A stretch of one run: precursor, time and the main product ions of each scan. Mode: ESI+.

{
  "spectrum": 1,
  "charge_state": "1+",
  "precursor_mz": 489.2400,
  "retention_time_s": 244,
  "ions": [[86.0963,9],[197.8625,5],[229.0747,34],[269.1060,30],[333.1737,9],[347.3477,7],[351.1851,42],[369.1955,100],[387.2068,38],[444.4582,5],[489.2453,8]]
}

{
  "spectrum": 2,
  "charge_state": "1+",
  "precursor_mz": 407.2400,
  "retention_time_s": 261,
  "ions": [[91.8835,6],[194.2468,7],[279.1207,42],[331.7400,6],[369.0657,6],[407.2451,100]]
}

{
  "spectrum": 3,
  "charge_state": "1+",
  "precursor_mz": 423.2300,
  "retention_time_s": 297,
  "ions": [[62.9889,7],[64.9035,7],[176.0390,7],[180.1365,9],[279.1565,17],[281.1351,13],[349.1462,13],[367.4053,9],[423.2357,100]]
}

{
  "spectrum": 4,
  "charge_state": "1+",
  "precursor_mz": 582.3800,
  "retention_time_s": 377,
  "ions": [[60.0812,2],[86.0967,20],[104.1070,4],[124.9996,10],[184.0736,100],[185.0765,4],[313.2729,3]]
}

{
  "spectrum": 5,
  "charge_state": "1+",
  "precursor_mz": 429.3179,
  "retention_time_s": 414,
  "ions": [[58.0876,6],[86.0967,7],[184.0730,14],[298.8954,7],[429.3194,100]]
}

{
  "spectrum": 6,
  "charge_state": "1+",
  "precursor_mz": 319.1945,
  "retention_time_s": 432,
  "ions": [[56.9653,8],[81.0699,9],[95.0854,9],[107.0857,8],[135.1171,5],[190.2096,5],[262.9249,6],[273.1293,5],[319.1942,100]]
}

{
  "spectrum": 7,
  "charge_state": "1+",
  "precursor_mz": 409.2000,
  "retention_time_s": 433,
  "ions": [[90.9478,2],[237.0568,3],[255.0674,3],[331.1362,10],[333.1505,23],[334.1600,2],[335.1669,100],[336.1716,11],[351.1644,3],[409.2042,3]]
}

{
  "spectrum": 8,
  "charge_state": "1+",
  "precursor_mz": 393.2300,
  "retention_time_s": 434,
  "ions": [[95.0855,6],[155.0106,9],[319.1947,100],[337.2045,76]]
}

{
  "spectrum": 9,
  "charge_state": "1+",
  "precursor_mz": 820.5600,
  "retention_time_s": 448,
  "ions": [[60.0817,5],[66.9412,4],[82.0564,5],[86.0966,26],[91.9309,7],[105.1054,6],[124.9996,6],[140.0682,100],[184.0733,76],[244.8259,6],[270.2189,5],[544.3186,5],[756.3671,6]]
}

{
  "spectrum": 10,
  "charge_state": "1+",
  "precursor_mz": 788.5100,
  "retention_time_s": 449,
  "ions": [[81.0701,2],[86.0966,13],[124.9999,4],[184.0734,100],[185.0766,12]]
}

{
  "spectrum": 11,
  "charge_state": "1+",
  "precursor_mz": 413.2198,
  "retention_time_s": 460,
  "ions": [[53.0103,19],[131.0001,28],[161.2093,20],[166.9846,37],[171.0318,30],[189.0063,26],[195.0674,24],[205.0012,36],[217.0376,32],[231.0167,34],[245.0315,100],[259.0475,96],[273.0642,26],[338.1826,27],[356.1970,32],[371.1780,32],[413.2241,72]]
}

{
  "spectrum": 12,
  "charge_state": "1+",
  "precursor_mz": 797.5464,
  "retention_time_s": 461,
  "ions": [[86.0965,18],[89.9199,5],[139.9817,4],[184.0734,100],[321.2102,37],[339.2221,41],[395.2483,10],[625.4726,6],[653.1029,5]]
}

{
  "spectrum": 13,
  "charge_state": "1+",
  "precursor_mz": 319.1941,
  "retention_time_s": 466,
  "ions": [[59.0784,5],[73.9847,5],[319.1945,100]]
}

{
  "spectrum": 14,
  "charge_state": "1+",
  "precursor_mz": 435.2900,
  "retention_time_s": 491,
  "ions": [[89.0596,6],[112.9995,61],[169.0261,100],[219.2174,6]]
}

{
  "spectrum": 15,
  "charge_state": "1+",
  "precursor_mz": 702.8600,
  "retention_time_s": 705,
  "ions": [[90.9767,51],[158.9642,56],[226.9519,100],[294.9377,4],[362.9278,10],[430.9094,2]]
}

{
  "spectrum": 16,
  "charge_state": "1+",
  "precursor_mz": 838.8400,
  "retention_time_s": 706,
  "ions": [[90.9767,43],[158.9642,54],[226.9517,100],[294.9390,5],[362.9268,19],[430.9149,8]]
}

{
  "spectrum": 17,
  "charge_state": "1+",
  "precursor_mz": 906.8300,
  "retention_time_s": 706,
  "ions": [[90.9767,43],[158.9642,53],[226.9517,100],[294.9380,3],[362.9265,16],[430.9142,10]]
}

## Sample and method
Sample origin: Mus musculus
MS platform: Q Exactive
Study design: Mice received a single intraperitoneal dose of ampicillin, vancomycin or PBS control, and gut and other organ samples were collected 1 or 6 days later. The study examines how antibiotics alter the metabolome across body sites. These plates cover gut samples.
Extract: methanol-water (1:1)
Method: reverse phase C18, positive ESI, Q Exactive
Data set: ABX 3D Mouse Plates 1-16
MassIVE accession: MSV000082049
